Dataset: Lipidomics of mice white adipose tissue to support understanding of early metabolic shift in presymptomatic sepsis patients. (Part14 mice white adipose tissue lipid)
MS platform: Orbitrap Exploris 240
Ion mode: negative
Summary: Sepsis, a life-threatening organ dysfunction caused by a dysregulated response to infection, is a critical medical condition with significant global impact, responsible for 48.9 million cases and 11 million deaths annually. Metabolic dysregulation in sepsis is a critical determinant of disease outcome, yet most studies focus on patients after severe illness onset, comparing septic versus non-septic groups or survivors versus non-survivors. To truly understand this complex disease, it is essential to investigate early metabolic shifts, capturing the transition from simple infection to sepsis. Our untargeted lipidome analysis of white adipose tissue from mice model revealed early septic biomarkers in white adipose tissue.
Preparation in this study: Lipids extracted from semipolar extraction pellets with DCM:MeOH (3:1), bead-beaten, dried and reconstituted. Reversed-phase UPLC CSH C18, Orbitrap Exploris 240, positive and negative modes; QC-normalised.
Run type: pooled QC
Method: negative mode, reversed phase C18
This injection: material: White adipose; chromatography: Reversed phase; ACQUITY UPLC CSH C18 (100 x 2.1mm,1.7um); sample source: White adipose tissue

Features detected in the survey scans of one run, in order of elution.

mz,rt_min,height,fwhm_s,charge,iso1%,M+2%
451.022,2.09,9.3e5,4,-,-,-
1202.164,2.09,5.0e5,5,1,95,-
701.999,2.10,1.7e6,5,1,50,61
683.078,2.10,9.3e5,5,1,64,67
720.010,2.10,9.3e5,11,-,-,-
1110.135,2.11,3.9e5,3,1,74,73
669.034,2.11,3.5e5,11,-,-,-
577.084,2.13,1.5e6,4,1,50,27
596.009,2.13,1.1e6,4,1,50,58
585.981,2.13,6.3e5,3,1,37,65
1050.168,2.13,5.4e5,3,1,93,91
665.992,2.13,5.0e5,9,-,-,-
1087.148,2.13,3.3e5,3,1,103,-
606.038,2.14,6.3e5,3,1,45,32
711.074,2.14,3.8e5,4,1,48,38
655.977,2.14,3.7e5,3,1,43,60
210.949,2.14,3.5e5,6,-,-,-
490.111,2.15,2.4e6,2,1,21,85
494.105,2.15,7.0e5,3,-,-,-
785.094,2.15,5.3e5,3,1,56,43
497.092,2.15,5.1e5,5,1,41,66
456.131,2.16,2.9e6,3,-,-,-
206.973,2.16,2.6e6,12,-,-,-
455.137,2.16,1.3e6,3,-,-,-
458.127,2.16,5.0e5,2,-,-,-
507.029,2.16,3.4e5,4,1,37,26
445.239,2.17,3.4e6,5,1,22,-
505.051,2.17,7.4e5,5,1,45,29
510.119,2.17,6.5e5,8,-,-,-
225.008,2.17,6.1e5,6,-,-,-
417.243,2.17,5.8e5,5,1,24,-
873.397,2.17,5.7e5,5,1,53,48
657.045,2.17,3.6e5,3,1,42,-
541.142,2.17,3.6e5,6,1,44,-
249.978,2.17,3.4e5,8,-,-,-
421.226,2.18,7.9e5,5,1,27,-
731.066,2.18,7.6e5,6,1,73,63
583.117,2.18,5.0e5,5,-,-,-
672.137,2.18,4.0e5,6,-,-,-
325.184,2.19,1.5e6,5,1,19,-
311.169,2.19,1.3e6,5,1,23,-
357.013,2.19,1.0e6,7,1,27,19
752.510,2.19,8.6e5,4,1,52,-
474.192,2.19,8.1e5,5,1,27,-
339.200,2.19,7.0e5,5,-,-,-
297.153,2.19,5.9e5,5,-,-,-
735.520,2.19,5.3e5,3,1,44,-
693.548,2.19,5.0e5,3,1,54,-
604.150,2.19,4.9e5,6,1,33,-
265.148,2.19,4.5e5,4,-,-,-
288.937,2.19,4.3e5,9,-,-,-
391.262,2.19,4.0e5,3,-,-,-
389.076,2.19,3.8e5,7,1,36,-
235.926,2.19,3.5e5,14,-,-,-
320.886,2.19,3.4e5,7,-,-,-
373.045,2.20,2.7e6,6,1,30,19
655.065,2.20,9.5e5,7,1,64,-
464.163,2.20,9.3e5,6,-,-,-
445.084,2.20,8.2e5,5,1,35,-
583.027,2.20,3.9e5,3,-,-,-
440.888,2.20,3.8e5,7,-,-,-
432.033,2.22,5.5e5,10,-,-,-
803.397,2.22,4.1e5,5,-,-,-
433.030,2.23,3.8e5,11,-,-,-
953.121,2.24,3.1e6,3,-,-,-
490.111,2.24,1.9e6,4,1,29,99
449.043,2.24,9.9e5,5,1,36,29
859.345,2.24,6.9e5,3,-,-,-
303.233,2.24,6.9e5,3,-,-,-
457.134,2.24,6.6e5,4,-,-,-
860.347,2.24,6.2e5,3,-,-,-
494.105,2.24,6.0e5,4,-,-,-
242.943,2.24,5.9e5,8,-,-,-
954.122,2.25,3.1e6,3,1,85,49
584.078,2.25,3.0e6,3,1,42,27
666.005,2.25,2.7e6,4,1,53,37
300.026,2.25,1.6e6,5,-,-,-
561.055,2.25,1.4e6,3,1,35,-
1025.162,2.25,9.8e5,3,1,98,69
301.023,2.25,9.5e5,4,1,21,-
655.976,2.26,3.7e6,4,1,55,67
637.050,2.26,3.5e6,3,1,52,44
717.104,2.26,2.5e6,5,1,68,55
1194.189,2.26,1.4e6,3,1,95,65
1193.190,2.26,1.0e6,3,-,-,-
1096.084,2.26,6.8e5,3,1,98,93
1105.138,2.26,4.5e5,3,1,67,-
645.947,2.27,1.3e6,4,1,62,109
653.107,2.27,6.9e5,3,-,-,-
591.119,2.27,6.7e5,4,-,-,-
649.943,2.27,5.3e5,4,1,45,-
623.090,2.27,4.5e5,3,-,-,-
785.093,2.28,2.9e6,5,1,67,-
707.076,2.28,2.7e6,4,1,54,76
816.021,2.28,1.5e6,5,1,71,54
670.030,2.28,1.3e6,5,1,59,-
711.075,2.28,6.1e5,5,1,42,-
597.079,2.28,5.8e5,3,-,-,-
581.048,2.28,4.9e5,7,-,-,-
598.080,2.28,4.4e5,3,-,-,-
1345.203,2.28,4.0e5,3,-,-,-
805.993,2.29,3.5e6,4,1,62,84
787.064,2.29,3.1e6,3,1,74,54
734.095,2.29,2.3e6,4,1,57,45
797.961,2.29,1.3e6,4,1,55,43
657.047,2.29,1.2e6,3,1,45,48
795.964,2.29,1.1e6,4,1,69,-
683.057,2.29,9.4e5,4,1,57,-
660.000,2.29,7.9e5,4,1,53,-
599.057,2.29,7.3e5,5,1,48,40
1264.135,2.29,5.7e5,3,1,63,-
681.096,2.29,5.0e5,4,1,49,-
451.058,2.29,4.6e5,4,-,-,-
747.098,2.29,4.6e5,3,1,48,-
1112.122,2.29,4.4e5,5,1,101,105
702.018,2.29,4.4e5,3,-,-,-
1262.136,2.29,4.0e5,3,1,100,-
692.954,2.29,3.4e5,3,-,-,-
537.114,2.30,2.7e6,5,1,46,33
682.035,2.30,2.6e6,4,-,-,-
573.090,2.30,1.6e6,4,1,56,76
1128.148,2.30,9.5e5,3,1,105,103
600.109,2.30,9.5e5,3,1,50,43
493.069,2.30,8.0e5,4,1,29,26
665.973,2.30,6.0e5,4,-,-,-
523.060,2.30,5.3e5,3,-,-,-
701.982,2.30,5.2e5,3,-,-,-
691.952,2.30,4.5e5,3,-,-,-
703.980,2.30,4.2e5,3,-,-,-
701.021,2.30,3.9e5,3,-,-,-
1126.167,2.30,3.7e5,3,1,109,-
661.976,2.31,1.8e6,4,1,56,102
524.111,2.33,1.7e6,7,-,-,-
1052.151,2.33,1.4e6,3,1,88,-
589.976,2.35,3.5e6,3,-,-,-
201.071,2.35,1.8e6,7,-,-,-
203.074,2.36,2.7e6,7,-,-,-
501.087,2.36,2.3e6,5,-,-,-
533.117,2.36,1.8e6,3,-,-,-
544.038,2.36,1.4e6,2,-,-,-
743.138,2.37,1.6e6,4,-,-,-
551.147,2.38,2.2e6,7,-,-,-
227.494,2.38,1.3e6,7,-,-,-
431.033,2.39,1.5e6,19,-,-,-
297.153,2.40,1.2e6,5,-,-,-
311.169,2.41,3.3e6,4,-,-,-
279.233,2.41,3.2e6,3,-,-,-
206.973,2.41,2.6e6,4,-,-,-
966.196,2.41,2.1e6,2,1,72,-
339.200,2.41,2.1e6,4,-,-,-
704.395,2.41,2.0e6,3,-,-,-
304.914,2.41,1.8e6,10,-,-,-
470.161,2.41,1.7e6,3,-,-,-
421.226,2.41,1.5e6,4,-,-,-
379.158,2.41,1.3e6,2,-,-,-
460.132,2.41,1.3e6,3,-,-,-
442.071,2.42,3.5e6,4,-,-,-
731.066,2.42,3.4e6,3,1,70,61
452.100,2.42,1.7e6,4,-,-,-
675.442,2.42,1.4e6,3,-,-,-
581.050,2.42,1.4e6,3,-,-,-
1136.220,2.42,1.1e6,3,-,-,-
734.097,2.43,2.3e6,4,1,61,41
1343.204,2.43,1.5e6,3,1,125,-
601.058,2.43,1.1e6,5,-,-,-
599.059,2.44,2.3e6,5,-,-,-
600.060,2.44,1.5e6,5,-,-,-
816.022,2.44,1.2e6,4,1,82,81
415.092,2.45,1.2e6,4,1,38,-
491.090,2.46,9.1e5,4,-,-,-
581.140,2.46,5.2e5,3,-,-,-
623.090,2.48,3.5e6,4,1,53,26
805.993,2.48,1.7e6,6,1,63,78
642.015,2.48,1.6e6,5,1,50,52
652.044,2.48,9.7e5,4,-,-,-
789.068,2.48,7.5e5,3,-,-,-
595.095,2.48,7.4e5,3,1,35,21
797.961,2.48,6.9e5,4,-,-,-
795.964,2.48,6.0e5,4,1,78,-
631.986,2.49,1.0e6,5,1,42,87
681.058,2.49,8.7e5,5,-,-,-
577.084,2.50,3.5e6,8,1,47,26
596.009,2.50,3.2e6,6,-,-,-
598.007,2.50,2.0e6,6,1,37,20
589.975,2.50,5.4e5,10,1,43,-
803.105,2.50,4.0e5,6,1,76,43
585.981,2.51,1.7e6,10,1,43,85
576.046,2.52,5.7e5,5,1,36,29
801.119,2.52,3.7e5,5,1,57,-
547.092,2.53,1.7e6,4,1,41,32
566.017,2.53,1.0e6,5,1,41,53
759.073,2.53,6.1e5,6,1,66,59
555.988,2.53,5.4e5,5,1,39,80
788.026,2.53,4.7e5,6,1,73,-
777.997,2.54,6.8e5,5,1,62,81
419.180,2.55,3.5e5,4,1,30,-
729.995,2.56,1.2e6,7,1,51,70
700.021,2.56,1.1e6,4,1,52,72
710.049,2.56,9.1e5,5,-,-,-
681.096,2.56,7.3e5,5,1,50,44
711.072,2.56,7.0e5,12,1,55,46
774.040,2.57,5.8e5,6,1,60,65
740.024,2.57,5.6e5,8,1,61,54
719.966,2.57,5.3e5,7,1,50,101
755.115,2.57,4.0e5,8,1,61,-
532.341,2.58,4.3e5,5,1,35,-
615.955,2.61,2.2e6,4,1,46,90
619.950,2.61,7.4e5,4,1,34,-
210.950,2.61,5.5e5,25,-,-,-
625.984,2.62,2.7e6,4,1,48,65
636.012,2.62,1.2e6,4,1,50,31
579.062,2.62,4.9e5,4,1,58,46
256.955,2.62,4.8e5,25,-,-,-
607.923,2.62,4.4e5,3,1,38,38
547.092,2.64,1.1e6,6,1,40,-
566.017,2.64,6.7e5,7,1,45,50
555.988,2.64,3.9e5,5,1,41,88
576.046,2.64,3.4e5,7,1,31,22
491.090,2.67,5.2e5,3,1,34,28
371.066,2.67,3.8e5,4,1,34,21
785.093,2.69,2.3e6,4,1,67,32
805.993,2.69,1.2e6,5,1,74,82
787.068,2.69,8.6e5,5,1,70,67
734.095,2.69,7.8e5,4,1,57,40
833.073,2.69,6.7e5,5,1,78,55
707.076,2.69,6.5e5,4,1,52,80
717.104,2.69,5.0e5,4,1,58,38
799.959,2.69,4.1e5,5,1,48,26
816.021,2.69,3.9e5,5,1,65,56
795.964,2.70,8.8e5,5,1,60,98
841.969,2.70,4.4e5,4,1,58,95
465.304,2.72,1.0e6,5,1,31,-
438.140,2.76,4.8e5,5,1,24,71
716.033,2.77,4.2e5,5,1,54,61
757.073,2.78,5.3e5,4,1,59,44
641.107,2.78,4.9e5,5,1,53,42
595.100,2.78,4.7e5,5,1,52,32
765.971,2.78,3.7e5,5,1,51,95
547.092,2.79,6.7e5,5,1,37,-
566.017,2.79,4.3e5,5,1,38,55
680.057,2.81,3.2e6,5,1,54,39
660.000,2.81,2.7e6,5,1,47,96
663.995,2.81,9.6e5,5,1,43,20
445.084,2.81,7.0e5,5,1,35,30
668.033,2.81,4.1e5,5,1,52,-
221.842,2.84,3.7e5,24,-,-,-
219.845,2.85,5.9e5,24,-,-,-
207.837,2.85,3.5e5,24,-,-,-
729.995,2.86,5.6e5,4,1,65,75
205.840,2.86,3.5e5,26,-,-,-
738.014,2.89,2.9e6,9,1,42,-
769.995,2.89,7.9e5,8,1,51,-
772.993,2.89,5.9e5,8,-,-,-
796.027,2.89,5.7e5,3,-,-,-
742.051,2.89,5.0e5,3,1,64,-
804.058,2.90,5.4e5,10,-,-,-
775.105,2.90,4.4e5,9,-,-,-
759.022,2.90,4.3e5,8,-,-,-
758.074,2.90,3.7e5,3,-,-,-
1271.230,2.91,7.9e5,7,-,-,-
699.049,2.91,4.3e5,3,-,-,-
757.026,2.91,4.2e5,3,-,-,-
448.064,2.91,3.4e5,2,-,-,-
709.077,2.92,1.2e6,7,-,-,-
359.083,2.93,2.0e6,5,1,17,-
680.158,2.93,1.6e6,6,-,-,-
339.075,2.93,6.0e5,5,-,-,-
689.137,2.93,5.9e5,8,-,-,-
755.041,2.93,5.8e5,6,-,-,-
673.099,2.93,5.3e5,5,-,-,-
391.091,2.93,4.8e5,7,-,-,-
227.492,2.93,4.5e5,7,-,-,-
317.071,2.95,3.2e6,5,-,-,-
203.087,2.95,2.8e6,6,-,-,-
635.151,2.95,2.7e6,5,-,-,-
433.102,2.95,2.3e6,5,1,33,21
636.151,2.95,2.1e6,5,1,60,29
731.065,2.95,1.6e6,5,-,-,-
732.066,2.95,1.4e6,4,1,70,46
285.065,2.95,1.3e6,4,-,-,-
203.074,2.95,1.1e6,6,-,-,-
1278.223,2.95,1.0e6,8,1,50,-
201.071,2.95,9.5e5,4,-,-,-
754.040,2.95,5.7e5,5,-,-,-
1274.308,2.95,5.1e5,6,-,-,-
691.134,2.95,4.5e5,7,-,-,-
357.085,2.95,4.4e5,6,-,-,-
716.156,2.95,4.0e5,8,-,-,-
521.082,2.96,1.8e6,10,1,43,35
315.057,2.96,1.2e6,5,-,-,-
771.992,2.96,9.6e5,8,-,-,-
794.029,2.96,8.5e5,9,1,57,-
710.078,2.96,8.4e5,6,-,-,-
773.990,2.96,5.9e5,8,-,-,-
753.045,2.96,5.0e5,6,-,-,-
821.115,2.96,4.4e5,3,-,-,-
634.153,2.97,7.0e5,6,-,-,-
699.123,2.97,4.0e5,8,-,-,-
697.127,2.97,3.4e5,8,-,-,-
581.140,2.98,1.6e6,5,1,58,-
655.068,2.99,3.5e6,6,1,56,37
740.013,2.99,6.5e5,8,-,-,-
738.080,2.99,5.4e5,8,-,-,-
796.027,2.99,4.9e5,4,-,-,-
770.996,2.99,4.8e5,3,-,-,-
884.032,2.99,4.6e5,3,-,-,-
703.072,2.99,4.5e5,3,-,-,-
701.074,3.00,7.1e5,5,-,-,-
711.075,3.01,6.8e5,8,1,45,-
822.065,3.01,4.6e5,3,-,-,-
767.154,3.01,4.2e5,8,-,-,-
631.078,3.03,1.2e6,5,1,55,76
964.310,3.03,1.1e6,6,1,74,46
935.356,3.03,8.2e5,7,1,81,-
518.142,3.03,6.5e5,3,-,-,-
520.139,3.03,5.8e5,3,1,20,33
672.149,3.03,3.6e5,11,1,44,-
505.051,3.04,3.5e6,5,1,47,34
791.123,3.04,2.2e6,4,1,70,57
954.281,3.04,1.5e6,6,1,80,91
393.278,3.04,4.4e5,3,-,-,-
486.159,3.04,4.0e5,3,-,-,-
320.886,3.04,3.4e5,5,-,-,-
492.194,3.05,3.2e6,3,1,28,28
502.223,3.05,1.8e6,3,1,23,-
311.169,3.05,1.5e6,5,1,18,-
473.270,3.05,1.2e6,3,1,29,-
421.226,3.05,9.9e5,5,-,-,-
1145.591,3.05,6.1e5,4,1,89,64
445.275,3.05,5.5e5,3,-,-,-
277.184,3.05,3.9e5,3,-,-,-
265.148,3.05,3.9e5,5,-,-,-
467.189,3.05,3.7e5,4,-,-,-
449.042,3.05,3.4e5,3,-,-,-
416.074,3.06,3.7e6,4,1,19,85
206.973,3.06,2.2e6,13,-,-,-
426.103,3.06,1.8e6,4,1,17,55
431.032,3.06,1.5e6,5,1,43,25
325.184,3.06,1.4e6,5,-,-,-
420.068,3.06,1.0e6,4,1,16,-
355.158,3.06,9.4e5,4,1,28,-
339.200,3.06,9.1e5,5,-,-,-
594.396,3.06,7.5e5,3,1,44,-
297.153,3.06,7.2e5,4,-,-,-
440.155,3.06,6.7e5,3,-,-,-
255.233,3.06,6.4e5,4,-,-,-
476.085,3.06,5.7e5,4,-,-,-
374.132,3.06,5.5e5,4,-,-,-
446.161,3.06,5.3e5,4,1,26,-
442.152,3.06,5.1e5,3,-,-,-
219.845,3.06,5.1e5,4,-,-,-
436.132,3.06,5.1e5,4,-,-,-
417.207,3.06,4.8e5,4,-,-,-
215.868,3.06,4.5e5,4,-,-,-
219.892,3.06,4.5e5,3,-,-,-
821.115,3.06,4.4e5,3,1,66,67
229.921,3.06,4.3e5,4,-,-,-
282.995,3.06,4.1e5,6,-,-,-
867.120,3.06,3.9e5,3,1,77,65
372.901,3.06,3.9e5,17,-,-,-
221.889,3.06,3.8e5,5,-,-,-
478.082,3.06,3.8e5,3,-,-,-
221.842,3.06,3.7e5,4,-,-,-
239.949,3.06,3.4e5,4,-,-,-
443.069,3.07,3.3e5,5,1,47,-
523.061,3.09,7.9e5,8,1,45,34
659.026,3.10,5.9e5,3,1,47,46
709.096,3.12,8.5e5,3,1,51,-
571.112,3.12,8.1e5,3,-,-,-
859.112,3.12,6.4e5,3,-,-,-
781.094,3.12,5.4e5,3,-,-,-
729.995,3.12,5.2e5,3,1,68,70
711.069,3.12,4.9e5,3,1,67,36
740.023,3.12,4.8e5,3,1,46,35
794.029,3.12,4.4e5,3,1,47,-
1273.225,3.12,4.2e5,2,-,-,-
573.109,3.12,4.1e5,3,-,-,-
882.010,3.12,3.8e5,3,-,-,-
658.099,3.12,3.8e5,3,-,-,-
634.076,3.13,4.9e5,3,1,42,-
521.142,3.13,4.4e5,3,-,-,-
783.092,3.13,4.4e5,3,-,-,-
701.073,3.14,7.6e5,5,1,60,64
808.572,3.15,1.1e6,5,1,38,-
369.050,3.15,3.7e5,8,-,-,-
941.049,3.15,3.5e5,3,1,70,82
393.277,3.16,2.7e6,4,1,23,30
447.063,3.16,1.1e6,11,1,36,-
242.943,3.16,7.3e5,17,-,-,-
288.936,3.16,5.8e5,12,-,-,-
772.454,3.16,4.5e5,3,1,58,-
473.270,3.17,3.1e6,5,1,23,-
339.199,3.17,2.4e6,4,1,21,-
421.226,3.17,2.3e6,5,1,31,-
297.153,3.17,1.9e6,4,1,17,-
502.223,3.17,1.8e6,5,1,36,-
791.582,3.17,1.6e6,3,1,44,-
821.115,3.17,1.3e6,4,-,-,-
265.148,3.17,1.2e6,4,-,-,-
822.117,3.17,1.2e6,4,1,77,34
